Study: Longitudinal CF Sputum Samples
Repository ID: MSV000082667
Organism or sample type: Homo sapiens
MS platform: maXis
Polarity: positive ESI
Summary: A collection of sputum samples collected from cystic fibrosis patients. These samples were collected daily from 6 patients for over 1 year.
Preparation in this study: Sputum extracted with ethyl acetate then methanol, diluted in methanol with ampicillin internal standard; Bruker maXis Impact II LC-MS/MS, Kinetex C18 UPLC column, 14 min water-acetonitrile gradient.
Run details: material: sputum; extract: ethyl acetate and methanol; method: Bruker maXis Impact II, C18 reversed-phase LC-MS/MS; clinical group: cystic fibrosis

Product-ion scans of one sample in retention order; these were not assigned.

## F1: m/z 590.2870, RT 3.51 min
102.0528[23.5%], 136.0741[93.8%], 182.0801[100.0%],
215.1370[26.7%], 239.1034[96.0%], 293.1138[26.8%],
322.1533[26.5%], 368.1427[22.9%], 421.2214[38.2%],
439.2282[48.2%]

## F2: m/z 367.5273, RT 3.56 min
86.0969[24.2%], 110.0695[47.0%], 120.0783[100.0%],
121.0830[22.8%], 155.0785[23.4%], 157.1044[21.8%],
166.0853[26.2%], 201.1206[20.2%], 235.1200[40.5%],
355.2772[30.3%]

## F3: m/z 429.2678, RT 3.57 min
86.0943[57.2%], 110.0712[30.4%], 120.0788[65.9%],
129.1001[38.2%], 132.0767[28.1%], 136.0739[29.9%],
156.0998[30.2%], 173.1273[94.2%], 201.1234[100.0%],
229.1539[51.2%]

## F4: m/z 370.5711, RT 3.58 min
86.0937[39.1%], 112.0860[31.6%], 155.0797[44.4%],
157.1067[47.0%], 218.1465[27.6%], 225.1680[45.4%],
242.1947[54.9%], 270.1920[67.4%], 284.1229[77.2%],
355.2807[100.0%]

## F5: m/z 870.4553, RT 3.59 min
398.1645[34.8%], 497.2334[34.4%], 622.2841[13.8%],
628.3306[100.0%], 629.3303[21.0%], 640.2933[26.2%],
641.2961[12.5%], 739.3658[31.6%], 740.3594[11.4%],
870.4544[54.3%]

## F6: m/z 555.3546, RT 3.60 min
86.0941[15.4%], 129.1007[7.6%], 147.1115[12.2%],
218.1492[14.4%], 258.1432[45.3%], 259.1455[11.4%],
295.1632[11.3%], 371.2258[8.2%], 496.3596[8.5%],
555.3544[100.0%]

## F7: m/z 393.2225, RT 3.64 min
86.0938[13.8%], 120.0790[44.3%], 159.0894[8.0%],
166.0846[9.9%], 184.0947[7.8%], 201.1224[100.0%],
202.1287[8.3%], 229.1172[7.9%], 235.1069[29.5%],
263.1381[8.4%]

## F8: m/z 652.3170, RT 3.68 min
202.0806[44.9%], 215.1378[49.2%], 303.1274[34.6%],
386.1645[34.2%], 629.3361[100.0%], 629.8389[54.8%],
646.3104[47.9%], 646.6388[53.4%], 650.3542[35.9%],
652.3182[33.9%]

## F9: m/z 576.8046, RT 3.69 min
166.0866[19.5%], 231.0584[30.7%], 345.1035[23.0%],
391.1962[35.2%], 404.7550[60.8%], 405.2517[26.8%],
461.7738[14.9%], 484.3219[100.0%], 485.3257[34.2%],
568.2872[20.9%]

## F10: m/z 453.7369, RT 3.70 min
86.0929[44.1%], 120.0781[68.9%], 184.0703[33.7%],
201.1214[36.6%], 202.0790[59.9%], 229.1551[55.1%],
230.0762[100.0%], 288.2039[38.4%], 417.2410[38.1%],
451.2332[43.6%]

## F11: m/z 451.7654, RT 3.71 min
120.0787[73.4%], 173.1284[60.1%], 184.0743[28.0%],
201.1191[29.2%], 212.1354[30.2%], 229.1512[44.6%],
230.0770[100.0%], 263.1370[37.9%], 288.1998[32.0%],
417.2414[72.2%]

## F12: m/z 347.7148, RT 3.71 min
110.0681[29.0%], 120.0785[36.2%], 136.0737[44.7%],
178.1329[38.3%], 223.1547[90.3%], 224.1560[21.0%],
233.1400[19.8%], 251.1495[100.0%], 302.1563[23.0%],
344.1729[48.6%]

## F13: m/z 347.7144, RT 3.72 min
86.0942[26.7%], 110.0692[66.7%], 120.0775[21.6%],
178.1318[29.9%], 223.1538[78.7%], 224.1574[14.5%],
251.1490[100.0%], 252.1553[18.7%], 302.1592[19.5%],
344.1689[28.4%]

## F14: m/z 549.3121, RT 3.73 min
132.1008[50.0%], 201.1218[54.7%], 203.1389[31.1%],
215.1398[38.5%], 229.1553[66.5%], 270.1832[33.0%],
285.1536[44.6%], 527.3169[39.6%], 546.3005[100.0%],
547.3003[60.9%]

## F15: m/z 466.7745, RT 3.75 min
120.0782[8.6%], 136.0741[13.4%], 169.0959[21.9%],
201.1214[100.0%], 229.1174[22.2%], 260.1985[12.5%],
282.1774[12.1%], 332.1586[9.7%], 428.2837[37.6%],
429.2872[8.9%]

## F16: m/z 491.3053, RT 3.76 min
120.0787[56.0%], 136.0738[24.1%], 201.1215[64.0%],
203.1369[24.3%], 214.1201[26.4%], 229.1169[52.5%],
229.1539[63.8%], 263.1359[100.0%], 284.1234[42.6%],
468.3660[44.8%]

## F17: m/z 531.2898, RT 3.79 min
120.0788[23.6%], 187.1428[46.9%], 201.1187[6.0%],
215.1369[100.0%], 216.1394[12.4%], 217.0826[9.5%],
243.1309[6.9%], 245.1290[6.0%], 341.1795[8.6%],
362.2038[8.0%]

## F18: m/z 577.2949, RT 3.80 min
118.0838[36.7%], 212.0981[46.5%], 229.1224[43.6%],
231.1663[57.0%], 240.0956[58.0%], 255.1450[61.0%],
336.1357[55.7%], 345.1017[62.4%], 368.2288[48.4%],
485.3054[100.0%]

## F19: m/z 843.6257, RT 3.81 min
159.0854[6.5%], 455.2507[7.8%], 456.2471[7.3%],
459.2489[13.6%], 459.3294[7.0%], 639.8074[6.5%],
839.9459[7.2%], 840.3539[6.5%], 841.4280[9.1%],
843.6271[100.0%]

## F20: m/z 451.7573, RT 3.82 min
120.0772[11.1%], 173.1268[100.0%], 174.1288[12.8%],
185.0954[8.6%], 201.1215[20.9%], 237.1333[12.0%],
254.1592[33.5%], 351.7000[13.6%], 384.2023[10.1%],
401.2248[15.7%]

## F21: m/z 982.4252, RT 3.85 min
833.3672[44.8%], 843.6326[32.6%], 860.8901[36.8%],
861.1364[53.5%], 861.3853[100.0%], 861.8906[37.6%],
862.1515[32.8%], 871.8875[44.2%], 872.6372[52.1%],
982.4278[85.4%]

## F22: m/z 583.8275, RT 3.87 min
86.0931[36.2%], 189.1215[55.1%], 200.1005[100.0%],
229.1511[76.9%], 324.1456[66.7%], 325.1880[44.9%],
398.2388[41.9%], 413.2106[45.7%], 453.2434[45.8%],
526.2964[65.3%]

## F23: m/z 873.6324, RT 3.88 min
843.3739[2.5%], 843.8710[2.9%], 870.1233[2.3%],
871.8790[57.1%], 872.1309[100.0%], 873.6294[11.4%]

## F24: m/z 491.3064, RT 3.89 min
86.0940[17.9%], 120.0788[19.6%], 203.1371[54.5%],
215.1388[19.3%], 263.1374[100.0%], 284.1226[75.0%],
383.2756[32.0%], 390.2418[17.2%], 468.3617[41.3%],
486.2531[21.2%]

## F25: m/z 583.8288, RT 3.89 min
120.0829[38.1%], 228.1343[50.3%], 229.1532[100.0%],
296.1499[38.9%], 324.1453[88.8%], 325.1883[29.3%],
453.2495[29.1%], 526.2916[31.7%], 581.3335[35.5%],
582.2939[22.7%]

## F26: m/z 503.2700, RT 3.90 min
169.0938[30.0%], 197.0897[42.2%], 201.1224[75.2%],
214.1157[73.6%], 230.0769[59.3%], 288.2018[36.8%],
329.1437[100.0%], 397.2041[65.3%], 417.2444[50.2%],
451.2296[34.0%]

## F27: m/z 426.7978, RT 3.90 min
86.0922[22.5%], 129.1006[32.2%], 132.0996[52.4%],
197.1275[64.0%], 199.1774[27.2%], 203.1362[100.0%],
204.1425[21.1%], 226.1512[32.7%], 268.1607[17.8%],
382.2400[25.2%]

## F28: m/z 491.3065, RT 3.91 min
86.0948[29.2%], 155.0790[36.6%], 203.1382[100.0%],
256.1287[29.8%], 263.1391[23.4%], 284.1225[94.0%],
383.2758[35.4%], 397.2076[24.9%], 468.3635[64.4%],
486.2534[43.4%]

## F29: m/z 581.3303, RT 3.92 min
86.0943[27.9%], 129.1007[36.9%], 175.0863[22.2%],
203.1381[28.7%], 226.1174[37.8%], 229.1543[21.1%],
233.1482[36.0%], 284.1225[23.4%], 496.3578[54.9%],
581.3298[100.0%]

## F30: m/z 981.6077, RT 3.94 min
215.1356[3.3%], 474.2216[3.3%], 843.6335[5.1%],
861.1249[3.3%], 861.1607[4.4%], 861.6405[5.1%],
861.8929[2.7%], 862.1342[7.9%], 871.8809[4.6%],
981.6089[100.0%]

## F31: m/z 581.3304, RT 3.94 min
86.0935[41.0%], 129.0993[30.2%], 203.1380[73.6%],
263.1385[26.8%], 284.1237[52.9%], 390.2344[37.0%],
486.2516[39.6%], 496.3615[100.0%], 548.2798[23.4%],
581.3310[86.1%]

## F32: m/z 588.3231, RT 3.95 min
120.0791[22.1%], 215.1384[33.8%], 228.1344[21.8%],
229.1183[28.8%], 229.1495[29.3%], 231.0952[34.7%],
233.1629[100.0%], 261.1587[59.5%], 344.1777[37.1%],
573.3340[34.8%]

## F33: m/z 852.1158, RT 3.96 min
495.2253[7.5%], 843.6156[13.1%], 844.3764[8.1%],
844.6252[7.0%], 848.8670[8.8%], 849.3686[8.3%],
849.6062[7.4%], 849.8888[7.7%], 850.3517[6.6%],
852.1140[100.0%]

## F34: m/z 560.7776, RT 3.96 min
132.0994[35.3%], 159.0893[34.8%], 223.1063[63.1%],
229.1554[25.1%], 251.1027[100.0%], 355.2308[29.9%],
380.1410[99.0%], 381.1478[41.9%], 398.1648[79.5%],
493.2232[28.9%]

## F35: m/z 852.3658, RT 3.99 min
675.4014[10.2%], 844.6405[10.2%], 845.1240[15.9%],
845.6055[11.8%], 848.6274[12.0%], 848.9171[11.0%],
849.0916[10.1%], 849.4711[12.6%], 850.4214[18.9%],
852.3672[100.0%]

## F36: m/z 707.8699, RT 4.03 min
231.1683[26.0%], 284.1964[33.0%], 413.2390[100.0%],
414.2483[20.7%], 415.2523[66.5%], 537.2875[21.6%],
576.3045[55.9%], 640.3223[27.1%], 640.8246[29.1%],
707.8650[40.9%]

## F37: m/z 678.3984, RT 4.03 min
120.0789[31.3%], 159.0896[23.0%], 199.1766[29.5%],
246.1782[29.5%], 263.1380[24.6%], 674.9006[27.1%],
675.1025[23.9%], 675.3107[36.7%], 675.3693[23.4%],
678.4001[100.0%]

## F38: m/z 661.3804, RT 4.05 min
101.0678[22.5%], 143.1150[24.9%], 171.1127[26.0%],
215.1376[86.9%], 280.1640[15.8%], 299.1701[100.0%],
300.1738[17.6%], 362.2079[28.3%], 415.2542[40.0%],
446.2390[35.9%]

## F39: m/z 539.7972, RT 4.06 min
173.1271[98.8%], 189.1228[27.8%], 201.1229[28.0%],
212.1009[41.6%], 263.1385[31.4%], 297.1525[100.0%],
325.1490[71.2%], 325.1868[47.4%], 438.2346[26.3%],
524.2831[30.2%]

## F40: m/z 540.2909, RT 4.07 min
166.0845[8.6%], 173.1269[100.0%], 174.1331[9.5%],
201.1230[28.2%], 212.1009[11.1%], 263.1363[12.7%],
297.1537[18.8%], 325.1514[13.4%], 325.1834[9.7%],
453.2421[7.7%]

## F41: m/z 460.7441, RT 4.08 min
120.0780[62.5%], 185.0572[24.9%], 201.1207[23.9%],
202.0827[61.2%], 230.0745[100.0%], 269.1188[31.9%],
279.1694[44.9%], 281.1132[29.7%], 302.2154[54.9%],
431.2572[71.3%]

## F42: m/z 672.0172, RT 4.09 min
120.0795[16.2%], 229.1559[25.5%], 263.1375[100.0%],
295.1759[17.3%], 300.1577[15.7%], 323.1709[47.5%],
357.1728[14.4%], 412.2543[16.8%], 585.3070[15.7%],
600.3275[14.6%]

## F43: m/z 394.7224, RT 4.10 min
86.0942[60.1%], 110.0706[16.1%], 120.0803[20.7%],
145.0982[45.9%], 173.0905[100.0%], 197.1282[29.0%],
199.1765[51.1%], 227.1681[18.7%], 243.1318[41.3%],
302.1341[97.6%]

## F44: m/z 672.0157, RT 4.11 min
130.0626[18.2%], 229.1535[21.7%], 243.1669[16.4%],
263.1380[100.0%], 323.1691[49.5%], 434.7216[18.3%],
669.1116[19.1%], 669.3751[17.8%], 669.5001[15.8%],
669.7026[18.9%]

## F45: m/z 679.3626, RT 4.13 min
120.0778[6.4%], 136.0748[5.1%], 263.1358[16.8%],
350.1700[7.5%], 366.1345[5.0%], 415.2550[5.2%],
676.4064[4.8%], 677.3204[5.0%], 677.3893[11.8%],
679.3615[100.0%]

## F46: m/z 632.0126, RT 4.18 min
136.0757[17.4%], 186.1651[8.0%], 215.1337[9.6%],
228.1311[13.7%], 229.1562[32.1%], 270.1902[7.6%],
278.1525[13.3%], 399.2248[8.2%], 451.1958[8.5%],
632.0138[100.0%]

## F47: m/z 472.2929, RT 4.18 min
129.1045[51.7%], 130.0859[45.6%], 136.0721[88.4%],
147.1139[51.0%], 229.1572[45.1%], 253.1641[100.0%],
270.1911[46.9%], 278.1518[91.0%], 279.0992[48.1%],
470.2992[51.7%]

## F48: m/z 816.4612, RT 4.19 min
272.1747[47.6%], 300.1677[31.9%], 315.1659[36.2%],
428.2476[39.5%], 483.2359[25.4%], 501.2448[37.6%],
586.3326[31.7%], 596.3187[36.8%], 614.3311[46.3%],
816.4613[100.0%]

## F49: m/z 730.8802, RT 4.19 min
187.1407[11.7%], 259.1006[34.3%], 372.1868[37.5%],
415.2538[30.8%], 429.2110[15.0%], 504.2803[11.5%],
571.3455[25.8%], 597.3281[12.1%], 615.3452[12.3%],
730.8804[100.0%]

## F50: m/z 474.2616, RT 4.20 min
86.0941[40.0%], 120.0781[45.0%], 136.0742[100.0%],
147.1096[42.6%], 251.1064[33.1%], 253.1656[27.5%],
270.1870[33.7%], 278.1489[32.7%], 391.2341[30.4%],
426.3180[28.6%]

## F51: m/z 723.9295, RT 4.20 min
229.1527[100.0%], 316.1509[87.1%], 317.1529[13.4%],
401.2343[13.3%], 425.7729[19.5%], 429.2340[64.6%],
509.8138[32.7%], 510.3208[23.7%], 597.3264[13.3%],
723.9340[49.8%]

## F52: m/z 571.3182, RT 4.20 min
129.1012[18.7%], 136.0772[18.3%], 199.1777[33.2%],
227.1741[17.4%], 229.1541[19.3%], 242.1874[18.3%],
249.1602[21.8%], 258.1439[100.0%], 265.1544[26.5%],
362.2047[45.9%]

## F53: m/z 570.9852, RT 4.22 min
86.0923[30.1%], 129.0989[37.7%], 136.0738[31.4%],
199.1789[33.2%], 227.1722[25.4%], 229.1515[26.1%],
258.1435[100.0%], 265.1540[38.8%], 362.2044[52.1%],
393.2448[27.2%]

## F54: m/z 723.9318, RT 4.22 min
229.1517[51.5%], 230.1548[17.5%], 316.1500[100.0%],
401.2350[16.6%], 425.7738[29.3%], 426.2727[18.7%],
429.2335[46.4%], 509.8167[40.0%], 510.3189[26.9%],
723.9332[44.7%]

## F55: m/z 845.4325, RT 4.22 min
415.2560[100.0%], 416.2621[38.7%], 562.3242[21.4%],
721.8539[23.6%], 778.3848[37.4%], 843.1215[62.1%],
843.3741[81.6%], 843.6233[82.8%], 843.8717[59.9%],
845.4277[73.7%]

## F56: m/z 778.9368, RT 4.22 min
213.1578[21.0%], 229.1523[26.9%], 342.1993[25.6%],
441.2726[22.3%], 442.2738[15.7%], 535.2897[10.7%],
553.3011[34.1%], 588.3340[23.2%], 589.3417[12.1%],
778.9380[100.0%]

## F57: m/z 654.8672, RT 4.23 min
159.0907[15.9%], 185.1644[22.0%], 187.1080[21.1%],
341.2100[23.1%], 526.3146[18.7%], 527.2898[16.0%],
548.7937[100.0%], 549.2942[34.5%], 549.8007[34.4%],
645.3552[17.5%]

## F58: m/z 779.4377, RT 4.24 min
229.1546[45.1%], 268.1681[21.4%], 343.2013[29.1%],
441.2645[61.4%], 496.3050[24.0%], 525.3035[21.8%],
553.2957[100.0%], 588.3365[51.9%], 589.3462[30.7%],
779.4389[80.6%]

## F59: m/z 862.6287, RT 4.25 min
860.6285[43.4%], 860.8755[79.6%], 861.1269[100.0%],
862.6320[2.7%]

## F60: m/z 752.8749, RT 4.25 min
229.1527[100.0%], 230.1540[14.6%], 263.1429[13.4%],
415.2169[17.4%], 482.2983[11.8%], 638.8076[13.6%],
747.5620[12.1%], 749.7195[26.8%], 750.3892[23.7%],
751.3267[9.8%]

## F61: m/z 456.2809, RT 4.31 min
86.0924[14.6%], 173.1264[71.2%], 201.1206[32.8%],
229.1540[100.0%], 230.1617[12.5%], 242.1517[40.5%],
243.1513[12.1%], 257.1313[16.8%], 370.2031[30.9%],
371.2101[16.4%]

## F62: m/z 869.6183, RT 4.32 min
474.1935[15.0%], 584.6275[9.8%], 710.0837[9.9%],
761.3452[9.1%], 773.7446[10.8%], 843.3789[25.2%],
861.3980[13.5%], 865.8522[11.2%], 866.8834[11.2%],
869.6160[100.0%]

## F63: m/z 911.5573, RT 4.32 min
229.1570[11.0%], 370.2097[12.0%], 553.3041[20.1%],
570.3293[32.3%], 655.4182[11.5%], 665.3913[22.7%],
666.3858[12.4%], 683.4078[100.0%], 684.4039[33.1%],
911.5548[48.7%]

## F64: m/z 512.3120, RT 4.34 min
86.0949[45.7%], 120.0762[45.5%], 203.1414[56.1%],
256.1279[30.9%], 284.1246[66.6%], 425.2922[45.5%],
486.2585[35.7%], 509.2433[34.2%], 510.2359[34.0%],
510.3762[100.0%]

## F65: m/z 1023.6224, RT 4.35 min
316.2260[4.5%], 644.1825[4.3%], 818.9014[4.3%],
861.6161[5.3%], 914.2756[4.2%], 929.8552[4.2%],
1003.0781[4.7%], 1017.7165[4.2%], 1021.5753[4.4%],
1023.6187[100.0%]

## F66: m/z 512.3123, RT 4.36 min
120.0771[32.0%], 269.1530[20.7%], 284.1244[49.1%],
298.1546[18.1%], 325.1323[19.5%], 397.2944[19.5%],
409.2666[19.2%], 425.2916[56.8%], 509.2360[100.0%],
510.2350[64.5%]

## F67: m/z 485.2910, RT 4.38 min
120.0781[18.1%], 132.0958[17.1%], 157.1297[19.4%],
197.1284[25.0%], 199.1785[20.4%], 200.1845[18.8%],
215.1008[14.3%], 227.1734[19.3%], 229.1523[100.0%],
365.2126[16.4%]

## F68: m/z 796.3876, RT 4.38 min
157.1301[12.7%], 169.1365[17.2%], 213.0828[37.6%],
229.1527[100.0%], 230.1599[12.7%], 437.2030[49.8%],
458.2343[16.2%], 486.2314[18.0%], 573.2747[13.6%],
672.1188[12.9%]

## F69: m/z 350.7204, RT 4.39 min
87.0249[14.6%], 106.0635[30.3%], 114.0376[12.8%],
143.0601[10.9%], 160.0402[100.0%], 201.0642[11.1%],
201.1228[36.2%], 241.0616[10.9%], 259.0712[10.8%],
315.1873[10.6%]

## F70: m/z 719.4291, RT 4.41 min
229.1576[72.2%], 246.0901[31.3%], 359.1701[100.0%],
360.1737[33.3%], 472.2546[67.5%], 473.2618[38.2%],
543.3331[29.2%], 571.3265[84.1%], 572.3318[48.4%],
719.4348[42.8%]

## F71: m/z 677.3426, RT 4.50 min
120.0787[47.6%], 174.0853[24.1%], 202.0816[60.6%],
321.1521[18.8%], 331.1408[49.6%], 349.1501[100.0%],
417.2422[19.7%], 448.2161[32.1%], 564.3124[51.8%],
677.3397[85.2%]

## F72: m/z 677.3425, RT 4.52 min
120.0793[72.0%], 174.0860[37.5%], 202.0800[85.3%],
219.1477[24.8%], 331.1403[52.0%], 349.1499[100.0%],
350.1513[27.3%], 448.2200[28.8%], 564.3109[53.0%],
677.3431[73.2%]

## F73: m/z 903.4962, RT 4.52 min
213.1548[5.2%], 342.1994[22.3%], 441.2716[13.6%],
477.2701[28.0%], 478.2757[9.8%], 560.3439[4.9%],
588.3362[18.6%], 589.3448[10.6%], 843.9631[6.3%],
903.4954[100.0%]

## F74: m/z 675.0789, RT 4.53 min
174.0869[30.1%], 202.0809[35.7%], 321.1555[32.5%],
331.1416[26.7%], 349.1491[100.0%], 350.1491[27.4%],
448.2201[27.9%], 564.3062[40.9%], 643.4068[31.2%],
672.3006[37.1%]

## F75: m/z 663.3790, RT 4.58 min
136.0741[12.2%], 173.1271[100.0%], 201.1235[43.2%],
428.2892[24.9%], 442.2654[12.1%], 587.3203[13.8%],
591.3415[17.3%], 592.3531[12.4%], 645.3450[11.4%],
659.0353[12.0%]

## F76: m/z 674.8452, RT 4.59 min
201.1219[14.5%], 263.1372[100.0%], 264.1435[27.0%],
284.1586[12.8%], 302.1813[11.5%], 429.2135[9.7%],
654.3509[7.6%], 655.3459[11.2%], 672.7010[7.1%],
673.0306[10.3%]

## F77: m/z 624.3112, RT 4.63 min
185.1602[10.0%], 187.1469[5.2%], 215.1336[5.3%],
247.1086[45.2%], 248.1093[7.6%], 398.2798[5.4%],
467.2560[5.1%], 493.2491[6.3%], 567.7560[5.3%],
622.0292[100.0%]

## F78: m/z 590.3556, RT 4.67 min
200.1371[28.7%], 201.1235[61.4%], 212.1017[48.0%],
228.1325[53.3%], 229.1161[60.1%], 298.1784[24.9%],
325.1877[57.3%], 341.2186[59.9%], 342.2023[100.0%],
442.2675[76.8%]

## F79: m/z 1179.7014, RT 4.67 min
440.2953[5.6%], 441.2800[7.3%], 442.2651[8.8%],
737.4662[8.4%], 738.4402[19.7%], 739.4351[50.8%],
740.4415[25.6%], 1137.2245[5.1%], 1162.6663[5.6%],
1179.7069[100.0%]

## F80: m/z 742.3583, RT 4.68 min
184.0752[21.0%], 233.1535[16.0%], 478.3039[17.2%],
510.3679[33.3%], 581.4022[45.4%], 653.5470[16.7%],
682.3254[16.1%], 722.7527[28.4%], 722.9532[17.6%],
742.3611[100.0%]

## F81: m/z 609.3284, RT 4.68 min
86.0921[9.3%], 199.1813[11.2%], 295.1219[9.4%],
480.2392[9.3%], 488.2455[11.2%], 530.2794[11.8%],
536.6011[9.7%], 537.6456[10.8%], 606.9135[12.3%],
609.3297[100.0%]

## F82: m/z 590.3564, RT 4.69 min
200.1399[76.2%], 212.1021[47.5%], 228.1316[98.7%],
229.1184[56.4%], 313.2213[35.9%], 325.1851[45.0%],
341.2152[72.1%], 342.2000[62.9%], 440.2873[41.8%],
442.2639[100.0%]

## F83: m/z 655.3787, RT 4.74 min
212.0995[69.6%], 231.1696[35.5%], 246.0864[61.8%],
359.1763[74.0%], 440.2865[31.1%], 442.2649[100.0%],
443.2681[30.9%], 458.2381[37.3%], 472.2566[57.9%],
571.3262[91.9%]

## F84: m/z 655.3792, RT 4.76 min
212.1016[46.5%], 246.0902[37.6%], 325.1862[30.6%],
359.1735[100.0%], 440.2898[21.3%], 442.2637[99.6%],
458.2423[25.1%], 472.2580[70.1%], 571.3264[67.5%],
572.3279[22.1%]

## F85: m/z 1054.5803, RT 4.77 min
419.2285[11.2%], 518.2943[29.2%], 519.3002[11.2%],
631.3765[32.0%], 647.3464[11.4%], 760.4169[34.2%],
761.4323[16.5%], 923.4898[33.8%], 924.4777[13.3%],
1054.5837[100.0%]

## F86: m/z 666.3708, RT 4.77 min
201.0695[18.4%], 246.0889[100.0%], 325.1812[17.3%],
359.1749[65.9%], 360.1809[21.9%], 442.2698[19.6%],
455.2283[17.1%], 472.2591[49.1%], 571.3229[50.0%],
666.3644[73.5%]

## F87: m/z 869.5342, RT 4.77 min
197.1268[37.8%], 310.2105[28.3%], 397.2453[46.0%],
425.2337[68.5%], 510.3230[39.3%], 607.3455[26.0%],
625.3508[35.4%], 669.4233[100.0%], 670.4192[28.9%],
869.5274[70.1%]

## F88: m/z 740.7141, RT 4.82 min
120.0803[60.1%], 218.0987[66.0%], 330.1996[91.3%],
606.8077[50.7%], 615.8332[53.1%], 734.3581[52.1%],
736.8961[100.0%], 737.4076[95.8%], 737.9058[62.8%],
738.4103[74.7%]

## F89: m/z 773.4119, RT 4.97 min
143.1159[100.0%], 171.1127[58.7%], 285.1511[10.4%],
626.0480[10.0%], 703.1825[8.9%], 731.1307[15.4%],
731.6266[18.9%], 742.3506[14.7%], 769.6663[9.7%],
773.4212[24.3%]

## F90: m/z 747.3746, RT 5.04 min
104.0543[45.2%], 201.0707[29.8%], 218.0979[32.5%],
246.0920[76.9%], 463.1838[33.4%], 605.5419[26.8%],
660.8524[26.0%], 703.3647[28.4%], 741.6975[31.6%],
747.3767[100.0%]

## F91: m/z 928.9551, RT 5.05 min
371.2581[8.4%], 505.2325[11.3%], 564.3244[8.4%],
860.7821[8.3%], 864.7553[10.0%], 877.3193[9.4%],
920.1817[8.6%], 926.0410[8.6%], 926.9919[10.3%],
928.9528[100.0%]

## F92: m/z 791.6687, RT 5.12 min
339.2791[12.1%], 605.5487[100.0%], 606.5502[47.8%],
607.5519[20.1%], 674.8779[9.6%], 678.3511[8.3%],
750.3750[10.2%], 778.1066[8.6%], 787.8043[9.3%],
791.6796[14.1%]

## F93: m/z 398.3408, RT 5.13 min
136.0747[7.2%], 146.0588[7.9%], 180.8946[6.3%],
211.0877[17.1%], 239.1580[7.0%], 239.9163[10.3%],
247.0867[8.0%], 319.0515[7.0%], 337.2104[7.6%],
398.3403[100.0%]

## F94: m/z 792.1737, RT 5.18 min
411.4987[6.4%], 603.5435[5.4%], 605.5488[100.0%],
606.5532[36.4%], 607.5540[10.3%], 684.3885[7.2%],
728.7037[5.7%], 761.1465[5.5%], 775.2361[5.7%],
789.7446[7.5%]

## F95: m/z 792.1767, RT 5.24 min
296.1844[5.8%], 339.2876[8.5%], 526.3206[7.9%],
603.5269[6.6%], 603.5619[10.4%], 605.5508[100.0%],
606.5535[33.8%], 607.5596[11.4%], 701.0831[6.1%],
792.1810[7.7%]

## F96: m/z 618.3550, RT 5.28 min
86.0964[100.0%], 132.1013[48.7%], 133.1081[45.9%],
213.1663[49.3%], 231.1695[63.2%], 234.1234[75.7%],
258.1072[65.2%], 390.1946[88.2%], 503.2624[55.8%],
552.8023[71.3%]

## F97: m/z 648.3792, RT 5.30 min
229.1537[100.0%], 230.1549[13.9%], 388.1196[8.9%],
400.2590[8.5%], 408.1146[13.0%], 467.2630[10.2%],
586.2980[9.6%], 598.3599[8.6%], 645.1570[37.1%],
646.1539[10.2%]

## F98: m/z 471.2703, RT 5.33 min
140.1113[6.7%], 203.0512[8.4%], 227.0974[5.8%],
247.1302[100.0%], 248.1296[13.3%], 249.1346[8.5%],
250.1736[5.6%], 265.1400[22.7%], 280.8692[6.0%],
334.9769[7.7%]

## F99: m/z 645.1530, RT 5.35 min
132.0970[16.6%], 407.1164[34.0%], 408.1109[16.6%],
411.0954[94.3%], 412.1056[21.3%], 429.1066[33.9%],
431.1001[31.3%], 451.1063[35.8%], 469.1225[99.9%],
645.1556[100.0%]

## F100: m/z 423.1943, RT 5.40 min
101.0576[6.7%], 133.0671[5.7%], 172.0383[53.3%],
190.0495[100.0%], 191.0511[12.8%], 210.8879[5.3%],
321.1256[5.7%], 331.1028[6.4%], 349.1164[19.4%],
350.1204[6.3%]

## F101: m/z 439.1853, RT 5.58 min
120.0431[24.4%], 132.0432[8.1%], 170.0183[21.9%],
188.0321[40.9%], 189.0383[12.9%], 190.9649[6.9%],
206.0440[100.0%], 207.0489[11.2%], 237.1010[6.8%],
365.1139[17.6%]

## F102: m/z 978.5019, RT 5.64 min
216.1297[7.2%], 225.0676[7.2%], 230.1102[100.0%],
231.1148[16.3%], 393.1920[9.2%], 720.0518[9.2%],
733.5483[7.3%], 874.5447[10.3%], 925.1587[8.3%],
943.5014[9.0%]

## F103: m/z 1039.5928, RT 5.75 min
86.1003[7.9%], 217.1168[12.6%], 229.1521[100.0%],
230.1542[10.0%], 330.2108[8.7%], 837.9049[7.2%],
868.4948[8.2%], 904.5833[10.0%], 930.9616[9.8%],
1039.5868[12.5%]

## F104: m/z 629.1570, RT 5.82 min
197.0434[4.8%], 431.1271[4.7%], 435.1140[18.2%],
436.1301[3.4%], 453.1236[100.0%], 454.1277[35.3%],
455.1317[6.2%], 567.2436[3.3%], 611.1511[4.8%],
629.1571[29.4%]

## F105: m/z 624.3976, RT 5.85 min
127.0339[11.2%], 140.0700[11.4%], 282.2777[26.4%],
328.2903[11.2%], 331.0058[10.9%], 417.2263[12.5%],
540.0007[19.1%], 558.0183[17.4%], 611.1502[11.1%],
622.0278[100.0%]

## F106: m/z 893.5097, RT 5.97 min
229.1536[100.0%], 478.3035[11.7%], 585.3344[13.5%],
622.3689[11.8%], 629.5485[13.5%], 640.3679[11.9%],
735.3950[12.0%], 810.4047[11.1%], 848.9816[18.9%],
849.4675[15.2%]

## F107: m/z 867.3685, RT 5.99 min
341.2996[4.5%], 350.2177[4.3%], 437.1984[5.4%],
453.1689[100.0%], 454.1700[23.5%], 455.1759[11.0%],
604.5306[4.7%], 605.5504[12.2%], 664.8519[4.6%],
775.3620[4.7%]

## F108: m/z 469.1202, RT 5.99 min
103.0511[7.5%], 121.0986[8.2%], 125.0040[8.4%],
166.0579[7.9%], 184.0718[100.0%], 185.0451[10.3%],
197.0395[25.3%], 412.1004[10.7%], 451.1208[11.6%],
469.1209[22.1%]

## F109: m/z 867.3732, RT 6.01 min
208.0011[5.3%], 437.1981[4.8%], 438.1979[6.7%],
453.1651[100.0%], 454.1689[19.3%], 455.1728[12.3%],
603.5324[9.2%], 605.5468[14.8%], 606.5515[10.4%],
607.5403[8.8%]

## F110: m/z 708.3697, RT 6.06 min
161.1023[14.0%], 184.0768[15.4%], 223.0207[15.4%],
225.0134[10.2%], 270.1501[11.7%], 393.1531[10.4%],
437.1872[100.0%], 493.3453[10.4%], 537.3616[11.1%],
540.5184[10.8%]

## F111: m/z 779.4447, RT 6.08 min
130.1086[11.8%], 216.0979[17.5%], 217.1318[13.6%],
234.1025[10.3%], 344.2393[11.1%], 437.1916[100.0%],
438.1875[14.7%], 591.5209[13.4%], 615.3535[11.2%],
771.6324[10.5%]

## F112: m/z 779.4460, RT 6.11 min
235.1133[17.1%], 245.1289[18.0%], 346.1826[23.9%],
361.2773[20.1%], 406.4762[15.6%], 437.1915[100.0%],
438.1916[22.8%], 595.1461[10.2%], 620.0381[10.9%],
637.5579[13.3%]

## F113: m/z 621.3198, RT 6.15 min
136.0723[71.1%], 249.1564[100.0%], 277.1560[55.6%],
278.1574[53.1%], 283.0193[98.2%], 338.2749[27.7%],
568.9797[41.7%], 607.2949[47.6%], 619.2773[60.1%],
621.3134[28.4%]

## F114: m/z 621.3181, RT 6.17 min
136.0750[95.0%], 171.0941[37.9%], 224.1520[39.3%],
283.0200[100.0%], 361.2942[66.8%], 531.6096[40.0%],
562.2686[61.8%], 568.9813[65.4%], 606.3243[39.6%],
619.2894[74.7%]

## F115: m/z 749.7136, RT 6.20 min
136.0745[45.2%], 184.0715[100.0%], 249.1602[50.8%],
277.1542[62.7%], 361.2746[49.7%], 437.1959[42.1%],
606.5464[37.6%], 746.6063[41.5%], 747.6107[37.8%],
749.7063[43.0%]

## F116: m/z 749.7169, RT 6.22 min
136.0757[52.8%], 184.0718[49.4%], 249.1584[85.6%],
250.1617[18.3%], 277.1530[100.0%], 361.2751[49.4%],
392.2954[18.6%], 518.2964[20.4%], 746.6014[28.2%],
747.6036[26.4%]

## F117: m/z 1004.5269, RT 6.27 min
136.0723[54.0%], 283.1229[49.6%], 343.1960[26.2%],
414.1659[100.0%], 415.1647[26.4%], 513.2355[46.0%],
582.2440[13.7%], 867.8125[15.0%], 910.4705[13.9%],
1004.5295[27.8%]

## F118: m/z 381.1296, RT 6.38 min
84.0781[7.1%], 127.1133[8.4%], 143.0822[5.3%],
208.0605[5.5%], 216.1164[8.8%], 222.0225[6.0%],
276.9705[6.2%], 337.2018[5.4%], 338.2123[5.7%],
381.1316[100.0%]
